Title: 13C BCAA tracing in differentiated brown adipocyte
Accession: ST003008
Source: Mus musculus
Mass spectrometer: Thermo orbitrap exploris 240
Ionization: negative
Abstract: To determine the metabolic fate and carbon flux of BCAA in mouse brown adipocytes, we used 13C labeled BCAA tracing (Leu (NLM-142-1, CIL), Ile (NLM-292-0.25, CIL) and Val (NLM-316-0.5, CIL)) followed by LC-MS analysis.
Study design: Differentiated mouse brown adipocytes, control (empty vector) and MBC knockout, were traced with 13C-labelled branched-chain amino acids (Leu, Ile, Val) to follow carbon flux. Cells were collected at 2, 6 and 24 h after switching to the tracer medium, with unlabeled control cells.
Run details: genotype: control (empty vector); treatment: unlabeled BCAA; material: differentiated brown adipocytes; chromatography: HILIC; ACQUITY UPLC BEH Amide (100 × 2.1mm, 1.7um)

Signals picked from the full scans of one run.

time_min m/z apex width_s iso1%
1.50 377.908 2.1e5 40 -
1.50 310.991 1.5e5 13 -
1.50 297.135 1.5e5 16 -
1.50 353.918 1.2e5 8 -
1.52 151.007 5.1e5 16 -
1.52 336.914 1.9e5 21 -
1.52 179.056 1.9e5 9 -
1.52 487.093 1.4e5 12 -
1.52 333.111 1.2e5 24 -
1.52 198.047 8.3e4 6 -
1.52 460.848 8.1e4 6 -
1.53 188.947 8.5e5 7 -
1.53 188.946 7.5e5 4 -
1.53 190.944 5.8e5 4 -
1.53 268.941 3.5e5 29 -
1.53 188.944 3.4e5 7 -
1.53 296.994 9.8e4 17 -
1.53 538.922 9.5e4 19 -
1.55 418.863 3.9e5 19 -
1.55 202.091 2.5e5 11 -
1.55 291.900 2.3e5 24 -
1.55 342.954 2.0e5 18 -
1.55 192.955 1.9e5 20 -
1.55 126.905 1.0e5 53 -
1.55 489.090 1.0e5 9 -
1.55 142.982 8.8e4 19 -
1.55 404.895 8.1e4 8 -
1.55 202.043 8.1e4 4 -
1.55 265.912 7.8e4 7 -
1.56 378.910 9.0e5 17 -
1.56 193.949 8.8e5 15 -
1.56 292.931 3.4e5 37 -
1.56 124.980 2.6e5 23 -
1.56 115.046 2.1e5 10 -
1.56 202.095 2.1e5 4 -
1.56 193.026 1.8e5 24 -
1.56 190.933 8.8e4 17 -
1.58 140.986 1.2e6 32 -
1.58 202.074 1.2e6 17 -
1.58 188.947 8.6e5 12 -
1.58 202.051 3.9e5 7 -
1.58 79.957 3.6e5 7 -
1.58 223.927 2.2e5 41 -
1.58 244.897 1.6e5 19 -
1.58 113.991 1.4e5 8 -
1.58 266.991 1.2e5 15 -
1.58 383.908 1.1e5 17 -
1.58 186.077 1.1e5 50 -
1.58 294.978 9.0e4 12 -
1.59 225.964 2.1e5 41 -
1.59 368.012 1.6e5 11 -
1.59 284.915 1.0e5 13 -
1.59 276.930 9.7e4 22 -
1.59 86.000 8.0e4 24 -
1.60 415.120 4.6e5 15 20
1.60 263.135 1.1e5 11 -
1.60 188.968 9.5e4 16 -
1.60 247.914 7.8e4 24 -
1.62 203.074 6.3e5 11 -
1.62 285.182 3.9e5 20 20
1.62 115.044 3.0e5 8 -
1.62 379.914 2.1e5 17 -
1.62 341.010 2.0e5 11 -
1.62 358.958 1.2e5 17 -
1.62 211.072 1.1e5 8 -
1.62 341.208 1.1e5 12 -
1.62 151.051 8.8e4 11 -
1.62 247.918 8.8e4 38 -
1.62 115.052 7.9e4 12 -
1.63 202.073 1.1e6 17 -
1.63 188.946 7.9e5 7 -
1.63 190.954 6.7e5 11 -
1.63 190.943 5.4e5 15 -
1.63 288.157 4.0e5 16 -
1.63 190.958 3.8e5 10 -
1.63 366.015 2.0e5 11 -
1.63 614.831 1.6e5 18 -
1.63 113.991 1.3e5 8 -
1.63 487.867 1.2e5 19 -
1.63 393.882 1.2e5 38 -
1.63 188.939 1.1e5 20 -
1.63 288.934 1.1e5 20 -
1.63 357.101 9.9e4 11 -
1.63 115.051 9.1e4 15 -
1.63 168.989 8.3e4 26 -
1.63 382.938 8.3e4 7 -
1.65 404.886 1.2e6 18 -
1.65 202.051 5.1e5 14 19
1.65 255.975 3.3e5 9 -
1.65 416.866 3.2e5 18 -
1.65 192.953 3.0e5 20 -
1.65 261.138 2.7e5 16 -
1.65 417.117 2.6e5 12 -
1.65 323.987 1.6e5 9 -
1.65 343.007 1.3e5 11 -
1.65 540.919 1.3e5 8 -
1.65 316.962 9.2e4 10 -
1.65 305.012 9.1e4 28 -
1.65 379.994 8.7e4 10 -
1.65 350.890 8.1e4 22 -
1.66 133.051 7.3e5 3 -
1.66 344.952 2.3e5 17 -
1.66 198.017 1.2e5 10 -
1.66 422.858 1.1e5 13 -
1.66 438.896 8.8e4 24 -
1.68 321.989 2.3e5 10 -
1.68 274.949 1.9e5 26 -
1.68 323.010 1.7e5 9 -
1.68 84.009 1.4e5 14 -
1.68 330.975 1.4e5 24 -
1.68 99.009 9.3e4 33 -
1.68 289.980 9.2e4 20 -
1.68 278.088 7.8e4 7 -
1.69 148.956 8.9e5 20 7
1.69 351.999 3.2e5 10 -
1.69 334.917 2.8e5 21 -
1.69 253.145 1.7e5 13 -
1.69 360.955 1.0e5 12 -
1.69 293.088 9.7e4 17 -
1.69 419.866 9.4e4 12 -
1.69 308.905 8.9e4 34 -
1.69 411.959 8.4e4 4 -
1.69 286.951 8.1e4 17 -
1.69 612.834 7.9e4 19 -
1.71 182.013 1.1e6 8 5
1.71 193.949 1.0e6 5 -
1.71 111.020 9.8e5 8 -
1.71 79.957 3.5e5 53 -
1.71 401.896 3.0e5 18 -
1.71 405.890 2.4e5 17 -
1.71 328.984 2.4e5 20 -
1.71 353.996 2.3e5 10 -
1.71 384.901 1.5e5 17 -
1.71 300.979 1.5e5 8 -
1.71 325.007 1.4e5 9 -
1.71 616.828 1.3e5 18 -
1.71 159.030 1.3e5 34 -
1.71 426.061 1.1e5 16 -
1.71 336.989 8.9e4 9 -
1.71 201.007 8.8e4 11 -
1.71 296.976 8.7e4 9 -
1.71 382.010 8.5e4 4 -
1.71 370.993 8.0e4 11 -
1.72 366.999 7.1e5 11 15
1.72 406.883 2.9e5 18 -
1.72 168.999 2.9e5 16 -
1.72 420.860 2.5e5 17 -
1.72 271.958 2.1e5 22 -
1.72 169.027 1.1e5 7 -
1.72 460.848 8.9e4 6 -
1.72 120.020 7.9e4 9 -
1.74 133.051 1.2e6 7 7
1.74 248.080 1.6e5 9 -
1.74 137.987 1.4e5 12 -
1.74 356.009 1.4e5 6 -
1.74 175.036 1.4e5 55 -
1.74 485.870 8.0e4 21 -
1.75 193.072 4.3e5 9 -
1.75 286.929 2.0e5 24 -
1.75 316.036 8.4e4 30 -
1.77 225.037 1.2e5 11 -
1.77 257.078 8.4e4 11 -
1.78 352.957 8.5e4 22 -
1.79 200.018 1.4e5 8 -
1.81 149.046 2.1e5 8 -
1.81 113.991 7.9e4 19 -
1.82 211.036 1.0e5 17 -
1.83 87.009 9.3e5 18 -
1.86 149.046 2.5e5 4 -
1.86 149.061 1.0e5 12 -
1.86 431.042 1.0e5 11 -
1.87 109.041 1.4e5 30 -
1.89 207.953 1.1e6 5 -
1.89 278.125 1.0e5 12 -
1.92 365.066 3.8e5 8 14
1.92 217.003 2.0e5 18 -
1.93 143.991 3.0e5 13 -
1.93 261.044 8.8e4 11 -
1.94 179.035 9.8e5 3 -
1.94 172.958 6.7e5 2 -
1.94 247.059 5.0e5 11 12
1.94 250.033 1.1e5 9 -
1.96 407.146 2.8e5 7 19
1.96 270.083 2.0e5 6 -
1.96 122.979 1.5e5 13 -
1.96 343.103 1.4e5 8 -
1.97 156.991 3.3e5 47 -
1.97 116.973 2.3e5 11 -
1.97 134.047 1.9e5 7 -
1.97 332.059 1.7e5 6 -
1.97 194.049 8.7e4 23 -
1.97 257.080 8.7e4 6 -
1.98 243.064 7.0e5 5 -
1.98 151.064 4.7e5 4 -
1.98 215.014 3.5e5 9 -
1.98 309.119 2.6e5 10 -
1.98 257.103 2.4e5 10 -
1.98 229.108 2.2e5 10 -
1.98 245.061 1.9e5 6 -
1.98 223.020 1.9e5 32 -
1.98 119.017 1.8e5 46 -
1.98 169.027 1.6e5 4 -
1.98 353.110 1.1e5 5 -
1.98 305.023 9.8e4 16 -
2.00 292.946 9.2e5 17 -
2.00 267.109 9.0e5 10 13
2.00 183.103 7.4e5 5 -
2.00 135.045 6.5e5 4 -
2.00 171.103 6.1e5 21 -
2.00 323.086 5.2e5 6 -
2.00 256.961 4.9e5 9 -
2.00 310.902 4.5e5 18 -
2.00 233.924 4.4e5 9 -
2.00 270.995 4.2e5 5 -
2.00 379.027 4.1e5 4 -
2.00 177.077 3.2e5 8 -
2.00 199.134 3.1e5 8 -
2.00 106.041 2.4e5 37 -
2.00 405.089 2.1e5 7 -
2.00 447.134 1.8e5 7 -
2.00 155.947 1.8e5 14 -
2.00 213.113 1.6e5 16 -
2.00 392.905 1.5e5 15 -
2.00 316.925 1.4e5 15 -
2.00 125.036 1.4e5 7 -
2.00 421.125 1.4e5 6 -
2.00 338.964 1.4e5 16 -
2.00 237.098 1.2e5 16 -
2.00 383.107 1.2e5 7 -
2.00 144.030 1.2e5 18 -
2.00 242.081 1.1e5 6 -
2.00 185.082 1.1e5 20 -
2.00 243.160 1.1e5 16 -
2.00 339.060 1.0e5 6 -
2.00 262.094 1.0e5 6 -
2.00 187.061 1.0e5 18 -
2.00 181.087 1.0e5 9 -
2.00 201.150 9.2e4 16 -
2.00 257.016 8.9e4 12 -
2.00 188.072 8.8e4 6 -
2.00 253.145 8.3e4 15 -
2.00 313.239 8.2e4 9 -
2.00 251.114 8.1e4 7 -
2.00 389.091 8.0e4 8 -
2.01 340.107 1.1e6 3 -
2.01 196.994 1.0e6 15 -
2.01 353.049 9.7e5 4 -
2.01 157.087 9.3e5 13 10
2.01 249.113 9.0e5 4 -
2.01 356.103 8.7e5 9 13
2.01 173.957 8.6e5 15 15
2.01 149.046 6.7e5 6 -
2.01 276.030 6.4e5 54 11
2.01 174.955 6.2e5 15 -
2.01 154.991 5.6e5 17 -
2.01 311.169 5.5e5 8 -
2.01 228.984 4.9e5 15 -
2.01 101.024 4.7e5 45 -
2.01 287.045 4.6e5 4 -
2.01 374.894 4.1e5 15 27
2.01 163.040 4.0e5 22 -
2.01 153.982 3.9e5 6 -
2.01 80.917 3.4e5 6 -
2.01 151.040 3.3e5 17 -
2.01 193.017 3.3e5 12 -
2.01 297.153 3.3e5 7 -
2.01 187.134 3.3e5 11 -
2.01 204.981 3.2e5 5 -
2.01 329.176 2.9e5 6 -
2.01 234.922 2.8e5 16 -
2.01 284.089 2.7e5 7 -
2.01 275.086 2.6e5 16 -
2.01 292.892 2.5e5 9 -
2.01 319.061 2.5e5 5 -
2.01 296.082 2.5e5 9 -
2.01 211.973 2.4e5 15 -
2.01 175.025 2.3e5 15 -
2.01 159.103 2.2e5 17 -
2.01 156.988 2.2e5 16 -
2.01 265.108 2.1e5 13 -
2.01 227.093 1.9e5 7 -
2.01 434.861 1.8e5 15 -
2.01 374.949 1.8e5 14 -
2.01 419.131 1.7e5 5 -
2.01 230.024 1.6e5 26 -
2.01 431.317 1.6e5 15 -
2.01 195.014 1.5e5 8 -
2.01 483.173 1.5e5 4 -
2.01 201.113 1.5e5 16 -
2.01 223.082 1.5e5 8 -
2.01 257.140 1.5e5 9 -
2.01 223.028 1.5e5 5 -
2.01 207.082 1.3e5 8 -
2.01 227.129 1.3e5 22 -
2.01 299.223 1.3e5 6 -
2.01 294.943 1.3e5 10 -
2.01 197.082 1.3e5 19 -
2.01 370.869 1.3e5 4 -
2.01 269.140 1.2e5 16 -
2.01 341.160 1.2e5 4 -
2.01 253.108 1.2e5 7 -
2.01 297.135 1.2e5 8 -
2.01 169.087 1.2e5 16 -
2.01 271.119 1.1e5 18 -
2.01 343.096 1.1e5 6 -
2.01 379.081 1.1e5 4 -
2.01 197.994 1.1e5 13 -
2.01 193.051 1.1e5 16 -
2.01 327.182 1.0e5 14 -
2.01 250.969 1.0e5 17 -
2.01 285.135 1.0e5 8 -
2.01 127.015 9.6e4 11 -
2.01 299.150 9.2e4 11 -
2.01 273.135 9.0e4 15 -
2.01 213.150 8.7e4 15 -
2.01 268.979 8.5e4 17 -
2.01 313.166 7.9e4 9 -
2.03 293.176 7.9e5 15 19
2.03 202.073 6.3e5 23 -
2.03 199.098 5.2e5 10 -
2.03 325.185 4.3e5 8 -
2.03 175.018 4.2e5 26 -
2.03 163.018 3.9e5 7 -
2.03 78.919 2.7e5 6 -
2.03 375.311 2.1e5 14 -
2.03 339.200 1.6e5 10 -
2.03 213.088 1.5e5 9 -
2.03 161.036 1.4e5 13 -
2.03 319.011 1.2e5 15 -
2.03 265.148 1.0e5 17 -
2.03 201.067 9.6e4 17 -
2.03 151.052 9.3e4 14 -
2.03 408.879 8.7e4 15 -
2.03 302.102 8.3e4 7 -
2.03 243.124 8.0e4 17 -
2.04 177.040 1.1e6 18 -
2.04 127.017 9.5e5 15 -
2.04 165.067 5.6e5 14 -
2.04 151.058 3.8e5 4 -
2.04 193.026 2.6e5 16 -
2.04 255.124 2.2e5 13 -
2.04 117.036 2.2e5 11 -
2.04 137.941 2.2e5 47 -
2.04 184.029 2.1e5 17 -
2.04 265.075 1.9e5 13 -
2.04 235.182 1.7e5 14 -
2.04 239.023 1.4e5 9 -
2.04 100.004 1.1e5 35 -
2.04 277.013 1.1e5 35 -
2.04 276.943 1.0e5 14 -
2.04 162.077 1.0e5 12 -
2.04 285.207 9.8e4 17 -
2.04 430.861 9.5e4 11 -
2.04 222.953 8.1e4 32 -
2.04 224.068 8.0e4 27 -
2.04 241.145 8.0e4 17 -
2.06 148.041 6.9e5 13 -
2.06 149.046 6.7e5 7 -
2.06 215.023 5.2e5 10 -
2.06 237.062 4.2e5 16 -
2.06 134.047 3.8e5 11 -
2.06 288.951 3.0e5 13 -
2.06 267.091 2.7e5 13 -
2.06 162.020 2.0e5 14 -
2.06 255.961 1.7e5 15 -
2.06 159.066 1.7e5 15 -
2.06 130.015 1.7e5 17 -
2.06 336.910 1.6e5 12 -
2.06 450.153 1.4e5 17 -
2.06 241.217 1.4e5 15 -
2.06 147.012 1.4e5 10 -
2.06 121.992 1.3e5 14 -
2.06 207.051 1.3e5 15 -
2.06 202.091 1.2e5 26 -
2.06 190.051 1.1e5 17 -
2.06 234.976 1.1e5 17 -
2.06 227.165 1.1e5 17 -
2.06 145.014 1.0e5 16 -
2.06 194.054 9.8e4 10 -
2.06 297.244 8.7e4 15 -
2.06 256.958 8.2e4 12 -
2.07 148.062 9.5e5 12 7
2.07 221.067 8.5e5 10 9
2.07 71.014 7.7e5 15 -
2.07 396.931 4.4e5 13 15
2.07 161.003 3.9e5 16 -
2.07 281.124 3.4e5 12 -
2.07 175.043 2.1e5 10 -
2.07 166.062 2.0e5 20 -
2.07 152.006 1.7e5 11 -
2.07 474.854 1.7e5 12 -
2.07 199.978 1.5e5 12 -
2.07 233.979 1.3e5 16 -
2.07 143.071 1.1e5 37 -
2.07 295.049 1.0e5 9 -
2.07 96.009 8.6e4 61 -
2.07 283.119 8.4e4 6 -
2.08 183.087 6.0e5 9 -
2.08 164.035 5.0e5 14 -
2.08 256.236 4.8e5 17 -
